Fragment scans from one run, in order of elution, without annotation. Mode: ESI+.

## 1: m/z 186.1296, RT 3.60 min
[186.1301,100%]; [163.1163,78%]; [145.1031,63%]; [168.1022,33%]; [99.0607,26%];
[123.1163,24%]; [181.9551,23%]; [181.1277,23%]; [128.0919,22%]; [130.1189,22%];
[91.9546,21%]; [126.9687,19%]; [164.1194,19%]; [127.0947,18%]

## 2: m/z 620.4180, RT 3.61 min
[620.4242,100%]; [193.0485,85%]; [607.2860,54%]; [237.0755,30%]; [147.1001,18%];
[133.0869,17%]; [103.0741,17%]; [604.3967,16%]; [603.3914,15%]; [351.9716,12%];
[143.1026,11%]; [601.4153,11%]; [310.9920,10%]; [353.1577,10%]

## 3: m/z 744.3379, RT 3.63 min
[744.3382,100%]; [723.3676,7%]; [578.3100,7%]; [190.0488,7%]; [580.0365,7%];
[277.1727,6%]; [444.2123,6%]; [483.2316,6%]; [120.0555,6%]; [386.0334,5%];
[534.3059,5%]; [265.1447,5%]; [395.2554,5%]; [703.2795,5%]

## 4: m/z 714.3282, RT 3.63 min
[714.3276,100%]; [595.3267,18%]; [712.3232,17%]; [348.1764,15%]; [349.1907,14%];
[644.0067,14%]; [447.1248,14%]; [132.0542,13%]; [221.1190,13%]; [499.9702,13%];
[282.0432,13%]; [460.9932,12%]; [508.0082,12%]; [537.0690,12%]

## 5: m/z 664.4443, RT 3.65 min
[193.0501,100%]; [664.4452,69%]; [237.0744,41%]; [651.3239,38%]; [622.0338,30%];
[133.0865,20%]; [221.1392,16%]; [648.4337,14%]; [270.9136,13%]; [557.1135,13%];
[335.1514,11%]; [212.0894,11%]; [453.1707,11%]; [307.2255,11%]

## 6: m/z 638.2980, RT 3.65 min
[237.0738,100%]; [193.0492,91%]; [638.2957,80%]; [581.3409,43%]; [603.2776,41%];
[386.1999,38%]; [635.4314,36%]; [219.1211,35%]; [634.3993,32%]; [347.1870,31%];
[582.3621,31%]; [194.0493,30%]; [578.3562,30%]; [149.0251,28%]

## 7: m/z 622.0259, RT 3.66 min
[622.0264,100%]; [325.1301,27%]; [193.0539,16%]; [620.4172,14%]; [607.2743,13%];
[237.0748,11%]; [482.0599,9%]; [413.1901,8%]; [103.0785,8%]; [243.9438,8%];
[177.1184,8%]; [612.8735,8%]; [281.1166,7%]; [270.9315,7%]

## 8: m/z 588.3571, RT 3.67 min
[588.3564,100%]; [201.1125,64%]; [571.3358,23%]; [289.1690,20%]; [372.6821,14%];
[245.1388,13%]; [229.1403,11%]; [113.0595,11%]; [290.1715,10%]; [586.3290,10%];
[177.1094,10%]; [572.3123,10%]; [534.2504,10%]; [553.3166,9%]

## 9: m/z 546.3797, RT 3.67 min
[546.3846,100%]; [529.3536,43%]; [103.0736,23%]; [205.1420,21%]; [499.3305,18%];
[147.0976,14%]; [249.1620,14%]; [530.3573,14%]; [544.3445,14%]; [318.1751,9%];
[453.3091,9%]; [235.1518,8%]; [382.7052,8%]; [244.1714,8%]

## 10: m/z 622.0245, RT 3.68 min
[622.0315,100%]; [193.0530,16%]; [333.0445,10%]; [618.7988,9%]; [252.9286,8%];
[186.9571,7%]; [105.9956,7%]; [607.2904,6%]; [369.1486,6%]; [132.0523,6%];
[250.1803,6%]; [273.9468,6%]; [227.9236,6%]; [249.9424,6%]

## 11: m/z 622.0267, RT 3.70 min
[622.0300,100%]; [540.0063,14%]; [397.7373,10%]; [369.1607,10%]; [370.1753,9%];
[524.2891,9%]; [374.1681,8%]; [404.0242,8%]; [341.0798,7%]; [434.9908,7%];
[167.9488,7%]; [255.9358,7%]; [306.9814,7%]; [440.1956,7%]

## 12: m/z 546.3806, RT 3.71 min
[546.3844,100%]; [191.1311,17%]; [103.0758,11%]; [529.3619,10%]; [177.1127,9%];
[133.0819,9%]; [181.0878,9%]; [530.3595,9%]; [365.2132,9%]; [544.3677,8%];
[228.0990,8%]; [544.3901,8%]; [89.0568,8%]; [101.0630,8%]

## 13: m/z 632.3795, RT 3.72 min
[632.3833,100%]; [201.1127,84%]; [615.3604,26%]; [202.1169,19%]; [245.1343,17%];
[289.1628,13%]; [177.1198,12%]; [403.2471,11%]; [558.8317,11%]; [425.0337,10%];
[465.2604,10%]; [616.3488,10%]; [377.2330,9%]; [133.0834,8%]

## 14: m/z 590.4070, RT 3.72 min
[574.3961,100%]; [573.3912,89%]; [147.1028,87%]; [133.0869,84%]; [191.1310,74%];
[362.8903,42%]; [290.1647,41%]; [89.0583,39%]; [413.2057,36%]; [288.1905,35%];
[558.7363,34%]; [543.3740,33%]; [355.2324,31%]; [202.1100,31%]

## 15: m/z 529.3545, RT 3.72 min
[177.1120,100%]; [103.0756,87%]; [233.0690,56%]; [89.0584,55%]; [463.6602,54%];
[394.2145,51%]; [526.3176,50%]; [316.1287,49%]; [147.1072,48%]; [383.2562,48%];
[438.1209,48%]; [191.1289,47%]; [527.3875,46%]; [219.1418,46%]

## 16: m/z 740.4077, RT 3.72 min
[740.4028,100%]; [193.0488,59%]; [696.3638,24%]; [407.0235,23%]; [410.1787,23%];
[392.2014,21%]; [373.1566,21%]; [542.2773,19%]; [545.2768,19%]; [473.1700,19%];
[622.2470,17%]; [458.9848,17%]; [524.1073,17%]; [384.0268,16%]

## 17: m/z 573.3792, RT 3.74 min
[573.3812,100%]; [147.1013,89%]; [191.1271,85%]; [101.0585,48%]; [205.1475,42%];
[570.4127,41%]; [411.2578,36%]; [566.8148,34%]; [536.3708,32%]; [571.4175,31%];
[361.2233,31%]; [273.9821,29%]; [107.9731,28%]; [134.0919,27%]

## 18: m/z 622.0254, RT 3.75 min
[622.0276,100%]; [619.4493,24%]; [540.0051,18%]; [404.1877,10%]; [600.9691,9%];
[353.9488,8%]; [336.0051,8%]; [318.2316,8%]; [409.2815,8%]; [379.1780,8%];
[607.3613,7%]; [223.9655,7%]; [228.9032,7%]; [265.9399,7%]

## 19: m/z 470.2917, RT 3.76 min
[215.1294,100%]; [470.2979,32%]; [435.2603,30%]; [453.2701,23%]; [259.1522,20%];
[193.0533,20%]; [461.2211,15%]; [303.1840,13%]; [277.1585,13%]; [355.1948,13%];
[460.7266,13%]; [95.0837,12%]; [449.1541,12%]; [283.1847,11%]

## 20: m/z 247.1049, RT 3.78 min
[247.1070,100%]; [186.1055,15%]; [129.0519,13%]; [147.0437,11%]; [185.1479,9%];
[210.1969,9%]

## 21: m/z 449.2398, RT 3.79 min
[98.9828,100%]; [225.1242,62%]; [127.1474,26%]; [266.1531,16%]; [177.1164,12%];
[193.0460,12%]; [226.1199,11%]; [447.2469,10%]; [140.0096,10%]; [397.2059,10%];
[228.1234,9%]; [336.2141,9%]; [343.1013,9%]; [226.1459,8%]

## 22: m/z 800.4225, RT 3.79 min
[800.4276,100%]; [193.0491,56%]; [237.0746,35%]; [133.0871,24%]; [275.1681,10%];
[325.1292,10%]; [194.0533,8%]; [177.1079,8%]; [783.4231,8%]; [369.1508,8%];
[780.8265,7%]; [276.1676,7%]; [351.2145,6%]; [604.7822,6%]

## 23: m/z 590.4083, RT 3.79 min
[590.4102,100%]; [133.0870,31%]; [573.3865,31%]; [588.3857,17%]; [307.1456,14%];
[348.1847,13%]; [235.1523,13%]; [402.1398,12%]; [101.0602,12%]; [89.0558,11%];
[330.2003,10%]; [220.1240,10%]; [554.4482,10%]; [189.1328,10%]

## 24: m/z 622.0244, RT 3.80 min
[622.0264,100%]; [619.4508,11%]; [475.9943,10%]; [163.1180,8%]; [618.4346,8%];
[419.1703,8%]; [395.6674,7%]; [549.3347,7%]; [539.9917,7%]; [275.1273,6%];
[472.1473,6%]; [207.1038,6%]; [254.9203,6%]; [335.1333,5%]

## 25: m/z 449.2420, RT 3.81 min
[98.9840,100%]; [225.1267,58%]; [449.2395,33%]; [447.2615,18%]; [127.1490,13%];
[262.0995,9%]; [226.1239,8%]; [99.0149,8%]; [225.0973,8%]; [252.1408,8%];
[375.2444,8%]; [269.1963,8%]; [266.1433,7%]; [175.0941,7%]

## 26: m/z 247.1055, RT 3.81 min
[247.1061,100%]; [114.8576,5%]

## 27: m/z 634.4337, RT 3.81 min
[634.4411,100%]; [617.4088,31%]; [235.1558,20%]; [147.1102,15%]; [335.1921,15%];
[133.0843,15%]; [281.0977,14%]; [209.1396,14%]; [361.7014,14%]; [555.3430,12%];
[222.1086,12%]; [483.3264,12%]; [338.2297,11%]; [632.3356,11%]

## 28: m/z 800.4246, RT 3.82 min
[193.0462,100%]; [281.1097,35%]; [237.0786,35%]; [449.1951,31%]; [517.5607,29%];
[149.0596,29%]; [133.0849,28%]; [457.1617,27%]; [297.1753,26%]; [455.9505,26%];
[238.0771,25%]; [193.0198,24%]; [587.3104,24%]; [608.3470,24%]

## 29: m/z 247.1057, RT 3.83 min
[247.1082,100%]; [209.0412,12%]; [120.9648,10%]; [211.1378,4%]; [245.1608,2%]

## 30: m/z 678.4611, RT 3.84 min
[678.4650,100%]; [661.4319,10%]; [191.1267,9%]; [466.9954,8%]; [101.0595,8%];
[500.9464,8%]; [177.1125,7%]; [147.1186,7%]; [263.1867,7%]; [381.2401,7%];
[215.1248,7%]; [227.1648,7%]; [643.4007,7%]; [381.0037,6%]

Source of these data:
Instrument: maXis
Run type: blank
Title: skin swabs
